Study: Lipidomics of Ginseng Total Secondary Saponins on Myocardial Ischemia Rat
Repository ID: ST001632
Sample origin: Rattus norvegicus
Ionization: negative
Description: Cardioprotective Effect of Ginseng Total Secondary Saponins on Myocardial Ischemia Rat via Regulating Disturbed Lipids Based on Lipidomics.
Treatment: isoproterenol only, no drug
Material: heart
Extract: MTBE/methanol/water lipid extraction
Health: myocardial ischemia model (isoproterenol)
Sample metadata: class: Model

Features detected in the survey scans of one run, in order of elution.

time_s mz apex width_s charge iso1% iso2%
414 601.298 1.2e3 19 - - -
415 586.316 9.4e3 7 1 37 -
415 604.263 1.3e3 9 - - -
415 601.217 8.4e2 17 - - -
416 588.244 1.5e3 7 - - -
417 512.300 5.1e3 7 - - -
420 566.251 6.7e3 5 - - -
420 634.237 2.2e3 5 - - -
421 562.316 6.2e3 7 - - -
421 587.240 3.8e3 25 - - -
421 866.144 2.6e3 11 - - -
422 522.263 4.8e3 3 - - -
422 601.245 3.2e3 9 - - -
423 731.264 8.2e3 7 - - -
424 711.277 5.0e3 5 - - -
424 791.491 4.6e3 21 - - -
424 800.156 2.5e3 21 - - -
424 950.678 1.6e3 16 - - -
424 905.580 1.6e3 21 - - -
425 987.681 6.6e3 5 1 47 -
425 704.267 2.9e3 7 - - -
426 966.663 8.7e3 11 1 55 -
426 823.253 5.1e3 5 - - -
426 939.644 4.0e3 10 1 74 -
426 749.247 2.7e3 4 - - -
426 426.788 1.7e3 13 - - -
427 736.480 2.7e3 20 - - -
428 918.496 3.6e3 22 - - -
428 542.251 2.4e3 5 - - -
429 636.256 7.4e3 5 - - -
429 658.238 5.0e3 5 - - -
431 590.251 8.8e3 5 1 29 -
431 904.576 4.0e3 25 - - -
431 792.493 2.9e3 4 - - -
432 566.251 1.1e4 7 - - -
432 634.238 5.7e3 7 - - -
432 805.410 3.9e3 22 - - -
433 612.256 5.7e3 4 - - -
433 742.500 3.4e3 17 - - -
433 601.245 1.6e3 16 - - -
434 644.293 4.5e3 5 - - -
434 627.409 1.5e3 7 - - -
435 663.277 1.2e4 7 1 31 -
435 625.254 2.1e3 13 - - -
436 621.296 9.7e3 8 - - -
436 755.264 7.8e3 7 - - -
437 606.303 7.9e3 7 - - -
437 663.292 3.6e3 20 - - -
437 526.316 3.6e3 5 - - -
438 590.251 4.2e3 5 - - -
438 727.336 3.7e3 8 - - -
438 686.331 1.9e3 5 - - -
439 627.271 1.3e3 5 - - -
440 520.269 8.1e3 7 - - -
440 720.189 2.3e3 11 - - -
441 603.270 1.1e4 18 1 25 -
441 623.260 2.9e3 7 - - -
443 571.289 6.1e3 7 - - -
443 662.332 3.5e3 4 - - -
444 714.477 6.5e3 7 - - -
445 629.319 9.0e3 4 - - -
445 570.283 7.0e3 5 - - -
445 715.470 6.1e3 7 - - -
445 531.273 5.2e3 5 - - -
445 656.337 3.2e3 4 - - -
445 829.557 2.2e3 5 - - -
446 504.309 1.2e4 5 - - -
447 581.320 1.1e4 5 - - -
447 621.303 8.9e3 6 1 51 -
447 949.669 2.9e3 6 - - -
447 1131.610 2.6e3 7 1 99 -
448 724.305 7.4e3 5 - - -
449 605.320 1.1e4 5 - - -
449 578.301 4.8e3 5 - - -
450 660.251 4.7e3 4 - - -
450 1068.573 4.7e3 6 - - -
450 1044.577 3.1e3 4 - - -
450 564.278 1.5e3 7 - - -
451 555.272 7.4e3 7 - - -
452 476.271 9.2e3 5 - - -
452 524.781 6.3e3 4 - - -
453 544.265 9.2e3 4 - - -
453 1032.557 7.0e3 5 - - -
453 524.486 1.9e3 8 - - -
454 1028.571 1.1e4 7 - - -
454 531.271 1.0e4 6 - - -
454 546.283 8.5e3 4 - - -
454 512.781 8.3e3 6 - - -
457 1026.815 3.8e3 5 - - -
457 1043.534 2.6e3 8 - - -
457 564.344 2.1e3 5 - - -
458 1087.597 9.7e3 6 - - -
458 504.309 6.9e3 7 - - -
458 521.804 6.1e3 8 - - -
458 524.214 3.3e3 9 - - -
459 568.252 3.6e3 13 - - -
459 524.239 3.2e3 5 - - -
460 524.286 8.9e3 6 - - -
460 529.312 8.3e3 5 - - -
460 524.252 5.0e3 4 - - -
460 524.313 3.5e3 5 - - -
460 524.222 3.2e3 5 - - -
460 524.227 2.8e3 5 - - -
460 524.326 2.5e3 7 - - -
460 524.202 2.3e3 6 - - -
461 660.252 9.0e3 4 - - -
461 572.298 8.1e3 5 - - -
461 524.231 3.1e3 4 - - -
462 1093.626 8.2e3 4 - - -
462 525.299 1.4e3 4 - - -
463 615.269 9.1e3 8 - - -
463 570.283 8.1e3 5 - - -
463 953.563 7.9e3 4 - - -
463 568.284 2.6e3 11 - - -
463 1025.489 2.1e3 8 - - -
464 1070.626 1.1e4 6 - - -
464 500.258 8.5e3 6 1 32 -
465 621.303 6.0e3 4 - - -
465 630.234 4.4e3 5 - - -
466 1091.532 8.2e3 5 1 54 -
466 563.273 5.5e3 5 - - -
467 1052.582 5.8e3 4 - - -
467 585.254 3.8e3 8 - - -
468 1022.552 1.1e4 4 - - -
468 1059.570 3.8e3 4 - - -
468 1075.575 3.5e3 5 - - -
468 570.300 3.1e3 3 - - -
469 595.283 1.1e4 6 - - -
469 1063.596 1.0e4 6 1 57 -
469 1089.614 7.9e3 3 1 65 -
469 526.285 7.8e3 3 - - -
469 971.610 3.9e3 5 1 95 -
470 471.250 1.1e4 3 - - -
470 676.304 1.1e4 5 - - -
470 1103.650 8.4e3 4 - - -
470 557.320 6.6e3 5 - - -
470 552.330 3.2e3 5 - - -
470 584.337 2.8e3 9 - - -
470 744.291 2.6e3 6 - - -
471 820.516 7.8e3 4 1 47 -
472 1034.571 4.5e3 5 1 68 28
472 826.468 3.3e3 4 1 39 -
472 967.509 2.8e3 4 - - -
472 471.238 1.8e3 4 - - -
472 471.234 1.2e3 4 - - -
473 515.239 1.1e4 8 - - -
473 895.509 1.0e4 4 - - -
473 1116.772 9.3e3 9 1 51 -
473 797.442 6.8e3 4 - - -
473 1016.599 6.7e3 4 - - -
473 452.276 5.9e3 3 - - -
473 602.257 4.7e3 39 - - -
473 1149.755 3.5e3 7 - - -
473 994.518 3.3e3 4 1 74 -
473 623.236 2.7e3 11 - - -
473 554.324 2.3e3 4 - - -
473 852.485 2.2e3 7 - - -
474 924.537 7.5e3 5 - - -
474 607.225 6.6e3 7 1 23 -
474 955.532 5.2e3 4 - - -
474 583.226 4.6e3 7 - - -
474 665.291 4.4e3 7 - - -
474 557.288 3.6e3 7 - - -
474 946.518 2.8e3 5 - - -
475 974.554 1.1e4 8 1 56 17
475 551.260 8.5e3 8 - - -
475 520.266 6.2e3 4 - - -
475 588.253 3.2e3 4 - - -
475 1003.581 1.7e3 4 - - -
475 557.309 1.5e3 9 - - -
476 979.580 9.2e3 4 1 65 -
476 966.661 6.6e3 10 1 45 -
476 1010.573 6.0e3 9 1 84 -
476 1020.535 3.4e3 9 1 42 -
477 662.268 1.1e4 5 1 39 -
477 570.281 7.4e3 5 - - -
477 1036.591 5.0e3 4 - - -
477 1029.596 4.8e3 7 - - -
477 939.641 4.1e3 21 - - -
477 730.255 3.6e3 7 - - -
477 527.287 3.1e3 13 - - -
479 828.554 8.6e3 8 - - -
479 997.627 4.0e3 13 - - -
479 587.239 1.8e3 9 - - -
480 577.276 8.4e3 5 - - -
480 978.607 3.2e3 9 - - -
480 584.299 2.7e3 3 - - -
481 682.333 6.0e3 5 - - -
481 1090.618 4.5e3 10 - - -
481 481.313 3.0e3 6 - - -
481 812.280 2.6e3 5 - - -
482 1109.680 6.1e3 5 1 65 -
482 530.302 6.0e3 5 - - -
482 625.308 4.4e3 8 - - -
482 532.299 2.6e3 7 - - -
482 584.357 2.5e3 6 - - -
483 744.293 7.5e3 7 1 33 -
483 670.288 6.1e3 5 - - -
483 647.320 4.7e3 6 - - -
483 624.291 4.6e3 5 - - -
